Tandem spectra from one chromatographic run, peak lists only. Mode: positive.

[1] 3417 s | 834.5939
Large | 775.6029
Medium | 183.9908, 649.6765, 651.6296, 774.6060
Small | 747.6034, 776.6198, 791.6061

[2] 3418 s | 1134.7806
Large | 630.7115, 1117.0012
Medium | 648.7133, 954.9653, 972.8013
Small | 792.8510, 1073.4905, 1075.3258, 1099.0614, 1117.8580

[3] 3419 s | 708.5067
Large | 495.2634, 551.3253, 607.3878
Medium | 184.0721, 663.4493
Small | 185.0758, 439.2019

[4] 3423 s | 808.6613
Large | 749.5697
Medium | 184.0062, 625.5814, 667.6194, 748.8387, 750.4945, 759.2562, 790.6887
Small | 623.5566, 628.6947

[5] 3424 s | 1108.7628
Large | 604.6520, 1090.9104
Medium | 622.7312, 946.4141, 1049.2040, 1090.1617
Small | 784.8859, 796.7216, 928.8081, 1048.3138

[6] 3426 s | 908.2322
Large | 281.0499, 285.0081, 299.0599, 341.0161, 355.0681, 359.0265
Medium | 223.0619, 225.0418, 305.9787, 429.0870

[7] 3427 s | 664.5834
Large | 608.4671
Medium | 552.3800, 607.5402
Small | 551.4163, 629.5961

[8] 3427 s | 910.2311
Large | 281.0498, 283.0180, 285.0075, 299.0602, 355.0678, 356.0691, 357.0650, 359.0262
Medium | 223.0616, 341.0140

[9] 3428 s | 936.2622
Large | 281.0548, 341.2179, 371.0570, 429.1890, 444.9878, 875.8964, 876.7329, 877.6710, 917.8096, 918.7933

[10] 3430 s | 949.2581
Large | 328.2953, 771.8625, 885.8988, 890.9894, 903.8136, 931.2025, 931.9965
Medium | 790.5654, 868.0276, 913.9691

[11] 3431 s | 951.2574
Large | 223.0680, 827.8218, 891.5330, 932.8094, 933.8354
Medium | 650.9427, 705.7075, 738.8064, 839.4091, 842.9607

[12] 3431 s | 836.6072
Large | 184.0256, 651.6186, 776.6155
Medium | 652.5759, 777.5862
Small | 650.7532, 653.5535, 749.6301, 775.5967, 778.5958

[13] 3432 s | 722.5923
Large | 184.0722, 185.0759
Medium | 186.0765, 598.5494
Small | 124.9989, 146.9809

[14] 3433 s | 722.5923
Large | 184.0091, 185.0008, 598.6250
Medium | 185.9946
Small | 581.6290

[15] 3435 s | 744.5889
Large | 184.0209, 603.5608
Medium | 504.3828, 684.5511, 685.5724
Small | 604.2300

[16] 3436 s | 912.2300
Large | 283.0639, 343.0866, 357.0547, 371.1877, 372.2229, 373.1794, 431.1178, 446.2472, 447.1558, 448.0833

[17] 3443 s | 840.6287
Large | 184.0167
Medium | 185.0275
Small | 185.9980, 655.5979, 780.6771, 781.6394

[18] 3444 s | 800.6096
Large | 184.0295, 659.6409, 757.6161
Medium | 184.9510, 657.6555, 658.6145, 677.6151, 756.6053
Small | 414.3057, 782.8408

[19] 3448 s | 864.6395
Large | 183.9622
Medium | 679.5985, 782.6554, 805.6300
Small | 184.7942, 804.6586, 846.7391

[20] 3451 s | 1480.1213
Large | 720.6427, 734.6283, 746.5913, 760.6276
Medium | 721.6353, 748.6934, 759.6846, 903.7604, 904.7079, 917.7539

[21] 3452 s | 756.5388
Large | 697.5422
Medium | 364.2952, 365.2923, 392.3300, 393.3094, 573.5419, 615.6240
Small | 394.3332, 483.4274, 738.6398

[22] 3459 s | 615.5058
Large | 359.2207, 596.7577, 597.6052, 598.5641
Medium | 357.1808, 358.0686, 552.5140, 555.5059, 579.5006, 607.3585

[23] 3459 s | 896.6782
Large | 184.0722
Medium | 104.1060, 146.9803, 185.0752, 207.9968, 305.9799, 314.1496, 355.7006, 711.6298, 881.8282

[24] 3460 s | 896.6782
Large | 711.7041, 836.6125, 837.5253, 838.6930, 878.8459
Medium | 314.1017, 702.7136, 710.9185, 713.6761, 809.7521

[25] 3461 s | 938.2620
Large | 282.0831, 283.1420, 341.1349, 356.3325, 678.7964, 877.7946, 878.6793, 879.7308, 919.9506, 920.8308

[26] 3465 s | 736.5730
Large | 184.0721, 185.0758
Medium | 186.0765
Small | 124.9991, 266.2828, 294.3131

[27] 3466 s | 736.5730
Large | 183.9756, 184.9810
Medium | 185.9912
Small | 294.3191

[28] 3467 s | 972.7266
Large | 954.9136
Medium | 630.7563, 789.6523, 810.8782, 831.8934, 927.9285, 955.7788
Small | 617.6561, 891.7498, 909.9196

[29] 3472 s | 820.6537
Large | 184.0307, 678.6348, 679.6516, 760.6476, 761.6431, 762.6854, 776.6078, 777.6654
Medium | 635.7563, 820.6562

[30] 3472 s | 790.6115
Large | 184.0070, 605.6111
Medium | 185.0178, 186.0247, 406.2903, 649.5864, 747.5602, 790.6024
Small | 731.6428, 772.6836

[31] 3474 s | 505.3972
Large | 447.3923, 487.5153
Medium | 281.2303, 417.2425, 445.3249, 446.3581, 459.4567, 460.4890, 488.4301, 497.7509

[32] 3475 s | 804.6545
Large | 390.2534, 392.2343, 413.2905, 418.2880, 420.3799, 619.5790, 745.5758, 746.6196, 761.6342, 786.6750

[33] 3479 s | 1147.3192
Large | 1112.3484
Medium | 281.1565, 341.1346, 355.1522, 356.1812, 429.1406, 430.0914, 445.2324, 503.1523, 504.1849

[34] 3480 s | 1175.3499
Large | 281.0381, 341.1389, 355.0085, 356.1498, 429.0974, 430.1782, 431.1928, 445.2205, 503.2389, 1113.3667

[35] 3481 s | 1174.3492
Large | 355.0834, 356.1265, 429.0891, 430.0534, 1112.1946
Medium | 280.9914, 340.9995, 445.1079, 503.1499, 504.1900

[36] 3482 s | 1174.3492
Large | 341.0221, 355.0659, 429.1003, 503.2156
Medium | 281.1195, 324.9930, 371.0328, 445.2250, 1110.8320, 1111.5016

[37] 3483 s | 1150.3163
Large | 1115.2002
Medium | 355.2278, 356.1193, 357.0922, 429.2538, 430.1611, 431.1164, 505.2021, 1099.3196, 1116.0408

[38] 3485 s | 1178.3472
Large | 355.0063, 356.0541, 357.1789, 358.0470, 429.1099, 430.1108, 431.0618, 432.1266, 1115.3744
Medium | 266.9808

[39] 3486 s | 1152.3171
Large | 127.9192, 128.0307, 128.1415
Medium | 315.0080, 559.2462, 563.9440, 622.9989, 727.9334, 1136.2875, 1138.2617

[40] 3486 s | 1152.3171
Large | 1116.5243, 1117.3267
Medium | 355.1874, 356.1286, 357.0878, 358.1234, 430.2249, 431.1737, 432.1163, 433.1786

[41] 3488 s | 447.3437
Large | 141.1024, 289.1369, 307.2246
Medium | 99.1274, 148.9842, 431.1608
Small | 288.0470

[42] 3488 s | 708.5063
Large | 495.2632, 551.3250, 607.3876
Medium | 184.0721, 663.4494
Small | 185.0759, 186.0769, 439.2023

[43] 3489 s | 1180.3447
Large | 343.0987, 355.1633, 356.0762, 357.1356, 429.2337, 431.0160, 432.2381, 433.1112, 505.2552, 1117.5082

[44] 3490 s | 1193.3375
Large | 538.3131, 549.2710, 756.5525, 774.7147, 788.7332, 976.6736, 1117.2483, 1149.8398, 1165.9346, 1175.0760

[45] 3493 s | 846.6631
Large | 661.6521, 705.5907, 787.5906
Medium | 183.9470, 640.3499, 786.6750, 788.7488, 801.8876, 803.6670, 828.6746

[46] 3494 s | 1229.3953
Large | 762.7617, 784.6724, 785.7577, 806.7911, 944.9264, 1088.7681, 1184.2329, 1185.7953, 1210.9127, 1211.8982

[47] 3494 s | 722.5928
Large | 184.0722, 185.0759
Medium | 186.0765, 598.5499
Small | 124.9991

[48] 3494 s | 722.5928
Large | 183.9960, 184.9951, 598.5516
Medium | 186.0916
Small | 704.7163

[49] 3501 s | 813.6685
Large | 184.0110
Medium | 184.9997, 753.5909, 754.5770, 794.7751, 795.7418
Small | 186.0249, 628.6981, 629.6147, 752.6592

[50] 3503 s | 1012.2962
Large | 281.0740, 355.1010, 429.0134, 503.1531, 962.5426, 963.3201, 977.3535
Medium | 341.0610, 371.2152, 445.2689

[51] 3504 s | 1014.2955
Large | 355.1187, 429.1234, 503.2260, 504.2445, 505.2613, 965.1667, 979.3938
Medium | 281.0499, 431.1232, 447.1387

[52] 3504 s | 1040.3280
Large | 281.0838, 341.0136, 355.0826, 429.1464, 503.1048, 963.3975
Medium | 371.0946, 445.1601, 519.3134, 977.3831

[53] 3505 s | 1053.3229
Large | 624.6006, 820.5736, 897.0186, 1036.0948, 1037.8197
Medium | 427.1793, 479.3322, 549.7214, 577.5816, 1037.0552

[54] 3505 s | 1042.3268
Large | 281.1591, 355.1655, 357.1247, 429.1597, 430.2573, 431.2504, 503.1941, 505.1956, 965.1989, 979.2628

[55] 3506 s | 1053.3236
Large | 909.0438, 1010.0543, 1035.7705, 1036.7921
Medium | 413.1057, 419.2589, 636.6974, 906.7285, 993.6306, 1008.9071

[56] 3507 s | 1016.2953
Large | 355.3145, 429.1667, 431.0944, 505.2292, 506.1828, 967.3447, 981.4421, 999.4156
Medium | 283.1351, 432.2105

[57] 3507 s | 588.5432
Large | 262.1896, 313.2262, 314.2396, 315.3147, 553.5394, 570.5399, 571.5115
Medium | 558.6267
Small | 283.2597, 552.6552

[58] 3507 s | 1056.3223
Large | 433.3298, 743.6123, 1037.9236
Medium | 434.3576, 505.2938, 506.2910, 645.5173, 646.6458, 1000.1553, 1038.9119

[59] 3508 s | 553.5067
Large | 239.1926, 240.1904, 553.4999
Medium | 123.0633, 137.0769, 221.2572, 222.2032, 241.2485
Small | 124.0564, 151.0849

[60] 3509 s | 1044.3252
Large | 267.0953, 282.9875, 371.2760, 430.1885, 431.1470, 432.2574, 504.1591, 505.2404, 506.2963, 967.2501

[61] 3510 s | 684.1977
Large | 149.0440, 221.0831, 225.0416, 285.0081, 341.0161, 355.0680, 359.0266
Medium | 239.0935, 299.0601, 429.0865

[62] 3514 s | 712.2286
Large | 266.2823
Medium | 118.8662, 184.0703, 200.7907, 294.3131, 359.0266, 530.2424, 651.6446, 665.4570, 669.0726

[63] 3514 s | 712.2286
Large | 266.2635, 429.1428, 439.4375, 551.6519, 565.6720, 593.3478, 653.7693, 666.6488, 667.4940, 694.6256

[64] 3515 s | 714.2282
Large | 266.2545, 283.3202, 309.3120, 429.2164, 431.1257, 654.7682, 695.7672, 696.7102
Medium | 440.4609, 551.9863

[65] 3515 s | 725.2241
Large | 601.6250
Medium | 364.2859, 365.2906, 579.6005, 600.6631, 666.5878, 680.5853, 681.5709, 682.5410, 707.7277

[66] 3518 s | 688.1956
Large | 149.0439, 221.0832, 225.0416, 343.0134, 357.0651, 359.0312, 360.0269, 361.0238, 362.0246, 363.0214

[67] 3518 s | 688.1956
Large | 431.1364, 432.1306, 433.1416
Medium | 343.0479, 357.1004, 358.1271, 359.1312, 429.1279, 430.1349, 671.4714

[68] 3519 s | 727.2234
Large | 364.3285, 365.3566, 602.6119, 603.6671, 629.6340, 682.5013, 683.6090, 684.6686, 709.7318
Medium | 667.5884

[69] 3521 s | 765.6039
Large | 184.0721, 185.0759
Medium | 186.0765
Small | 124.9991, 187.0801

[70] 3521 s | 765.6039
Large | 184.0272, 185.0030, 186.0044
Small | 187.0662, 624.5974

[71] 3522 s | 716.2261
Large | 364.2780, 378.2718, 575.6232, 698.6903
Medium | 184.0578, 339.3796, 353.3391, 609.3829, 653.7128, 697.7393

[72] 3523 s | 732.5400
Large | 184.0152, 364.2767, 365.2529
Medium | 366.2689, 368.3374, 369.3140, 392.3128, 393.3088, 394.3242, 714.6289

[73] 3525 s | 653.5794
Large | 313.2736, 341.2901, 355.2956, 356.2813, 379.3081, 380.2800, 576.5325, 608.6423, 635.6713, 636.6107

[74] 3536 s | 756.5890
Large | 367.3253, 390.2614, 697.5394
Medium | 418.3349, 573.5320, 615.6358, 738.6328
Small | 391.1459, 392.3025, 696.8767

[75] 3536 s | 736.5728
Large | 184.0722, 185.0758
Medium | 186.0764
Small | 124.9991, 294.3137

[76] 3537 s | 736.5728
Large | 184.0338, 185.0142
Medium | 186.0308
Small | 612.6515

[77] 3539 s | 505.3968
Large | 447.4168, 487.4476, 488.4151
Medium | 417.1007, 429.4056, 442.3573, 445.2744, 446.3867, 460.2917, 496.9239

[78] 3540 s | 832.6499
Large | 184.0723, 832.6592
Small | 124.9992, 185.0760, 652.5988, 670.6069

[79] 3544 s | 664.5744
Large | 342.3447, 343.3488, 608.4680, 647.6323
Medium | 288.2429, 341.3475, 552.4218, 607.4866, 629.6469, 646.6676

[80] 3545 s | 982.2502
Large | 267.0155, 281.0734, 341.0233, 355.1161, 371.0978, 429.0997, 431.2795, 433.3869, 445.1915
Medium | 519.2264

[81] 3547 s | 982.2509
Large | 281.0451, 340.9875, 355.1565, 357.0675, 371.1488, 372.1906, 431.1518, 445.1230, 446.1606, 447.1471

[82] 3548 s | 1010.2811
Large | 281.0063, 340.9886, 355.0787, 371.0641, 433.2517, 434.2584, 435.2556, 445.1797, 728.2006, 991.9498

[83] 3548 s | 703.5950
Large | 184.0721
Medium | 339.2874, 340.2906
Small | 124.9992, 313.2716, 364.2583

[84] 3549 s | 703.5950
Large | 184.0323, 340.3118, 364.2817, 365.2933, 685.6331
Medium | 339.2881, 390.3519, 391.3094
Small | 313.3076, 314.3171

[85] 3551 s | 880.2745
Large | 237.0777
Medium | 238.0781, 239.0742, 311.0962
Small | 163.0595, 223.0628, 312.0970, 313.0930

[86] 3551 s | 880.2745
Large | 831.2760
Medium | 237.0364, 830.5435
Small | 238.0298, 239.0327, 609.1957

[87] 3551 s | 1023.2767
Large | 492.3070, 711.5549, 712.5245, 743.6274, 761.8145, 835.9858, 861.5630, 920.7316, 1005.9343, 1007.0791

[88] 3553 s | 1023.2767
Large | 449.2079, 1004.9181, 1005.8519, 1006.8162
Medium | 578.2436, 711.6470, 811.8522, 936.4298, 962.8036, 986.8843

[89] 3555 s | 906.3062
Large | 355.0624, 429.0309, 821.8293, 824.6603, 829.3207, 845.7324, 846.5879, 887.6237, 888.8508
Medium | 506.4612

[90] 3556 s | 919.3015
Large | 757.6382, 834.6276, 837.7887, 900.9323, 901.8066
Medium | 576.7753, 735.5470, 783.6591, 859.7158, 873.8341

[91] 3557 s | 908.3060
Large | 306.0587, 429.1297, 647.6396, 822.7677, 831.3239, 848.6521, 872.7469, 889.7686, 890.7411, 891.7072

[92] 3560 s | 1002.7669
Large | 939.9346, 942.9532, 984.8878
Medium | 802.2820, 824.7231, 840.7061, 956.8805, 958.0549, 974.3218, 985.9563

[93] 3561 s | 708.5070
Large | 495.2632, 551.3254, 607.3878
Medium | 184.0722, 185.0759, 439.2013, 663.4493
Small | 186.0764

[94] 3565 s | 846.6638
Large | 164.0073, 184.0721, 705.5750
Medium | 120.9654, 683.5924, 803.5562
Small | 124.9997, 146.9811

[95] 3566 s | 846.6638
Large | 661.6648, 705.6132, 787.6328, 803.6027
Medium | 183.9741, 723.7106, 786.7444, 788.7104, 801.7524, 828.7743

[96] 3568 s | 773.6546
Large | 184.0027, 650.6337, 731.5228
Medium | 184.9975, 390.2447, 633.6274, 756.6689, 773.6587
Small | 385.3060, 651.5878

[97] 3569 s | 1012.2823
Large | 389.3184, 403.2908, 729.6019, 730.5677, 994.8904
Medium | 731.6060, 732.6194, 938.4728, 952.4523, 994.0413

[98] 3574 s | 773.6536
Large | 184.0643
Medium | 632.6682, 755.7372
Small | 185.0139, 631.6685, 714.6052

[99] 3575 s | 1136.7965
Large | 632.7736, 1118.8553
Medium | 650.8654, 956.8995, 1136.7974
Small | 794.8713, 812.8320, 974.0381, 974.9021, 977.2253

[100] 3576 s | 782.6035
Large | 641.6176, 723.5638
Medium | 390.3085, 392.3128, 393.3183, 420.3556, 421.3404, 422.3290, 722.7070, 764.6356

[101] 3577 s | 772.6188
Large | 184.0415, 631.6597
Medium | 713.5591, 729.5436, 754.6989
Small | 630.7001, 712.7607

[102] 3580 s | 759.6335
Large | 184.0312
Medium | 618.7260, 661.5774, 741.6410
Small | 184.9986, 392.2799, 393.3527, 700.5803

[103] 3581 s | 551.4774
Large | 267.1641
Medium | 495.3336
Small | 211.0733, 239.0906, 533.4539

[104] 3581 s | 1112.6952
Large | 675.2018, 731.2646, 787.3259, 843.3890
Medium | 619.1401, 899.4506

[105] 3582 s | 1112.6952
Large | 955.5840, 1011.6566, 1067.7097
Medium | 899.5300
Small | 1012.6194, 1068.7148

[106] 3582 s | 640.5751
Large | 283.2615, 284.2650, 311.2928, 312.2958
Medium | 100.1111, 184.0717, 285.2673, 313.2991
Small | 116.9828, 560.6037

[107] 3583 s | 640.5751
Large | 283.2473, 284.2222, 311.2794, 312.2903, 342.3037, 343.2996, 605.6088, 623.5681
Medium | 338.2707, 341.3086

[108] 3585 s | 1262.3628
Large | 970.8965, 1243.8431, 1244.8433
Medium | 637.6245, 657.4308, 901.6340, 957.9034, 995.1860, 1149.8785, 1156.8311

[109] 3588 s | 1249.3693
Large | 281.0338, 355.1343, 356.2219, 371.1473, 429.2536, 430.1531, 503.2525, 504.1765, 1186.3435
Medium | 325.1485

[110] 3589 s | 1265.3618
Large | 367.2026, 1232.9318, 1247.1676, 1249.4124
Medium | 610.4563, 959.0603

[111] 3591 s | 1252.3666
Large | 355.1300, 431.0672
Medium | 356.0898, 358.1429, 371.1144, 372.1440, 415.1805, 429.2244, 503.3548, 559.5275

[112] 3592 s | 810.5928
Large | 751.6188
Medium | 184.0000, 627.5742, 750.8290
Small | 669.6354, 752.6234, 792.7388

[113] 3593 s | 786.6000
Large | 184.0326, 726.5980, 727.5780
Medium | 602.5724, 645.6292, 725.6272, 768.6885
Small | 185.0493, 601.5890, 603.5724

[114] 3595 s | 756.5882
Large | 390.2979, 392.3296, 420.3497, 697.5466
Medium | 364.2905, 365.3285, 367.3546, 393.3564, 573.5465, 738.6495

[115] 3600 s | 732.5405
Large | 183.9928, 591.6339
Medium | 364.2609, 365.2681, 392.2981, 393.3160, 394.2920, 714.6785
Small | 340.3900, 366.3153

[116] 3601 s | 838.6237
Large | 183.9962, 653.6212, 778.6290, 779.6284
Medium | 654.6348, 756.6130, 777.6481, 791.6376
Small | 652.6369, 780.6365

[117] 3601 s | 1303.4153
Large | 996.8690, 997.7756, 1286.1522
Medium | 678.5957, 721.5782, 856.6622, 874.4025, 900.9508, 1100.9717, 1287.1434

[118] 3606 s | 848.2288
Large | 237.0159, 788.6387
Medium | 311.0522, 355.0517, 371.0570, 429.1056, 445.1064, 707.6594, 789.6207, 804.6179

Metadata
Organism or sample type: Mus musculus
Acquired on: LTQ Orbitrap Velos Pro
Preparation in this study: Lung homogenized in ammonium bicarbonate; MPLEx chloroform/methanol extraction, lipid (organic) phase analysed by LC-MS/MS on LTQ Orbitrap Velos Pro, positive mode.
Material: lung
Method: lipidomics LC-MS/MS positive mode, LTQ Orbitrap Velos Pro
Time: 4 days
Study: Mouse lung lipidomics response to a wild type infectious clone of H7N9 Influenza virus and mutants
Accession: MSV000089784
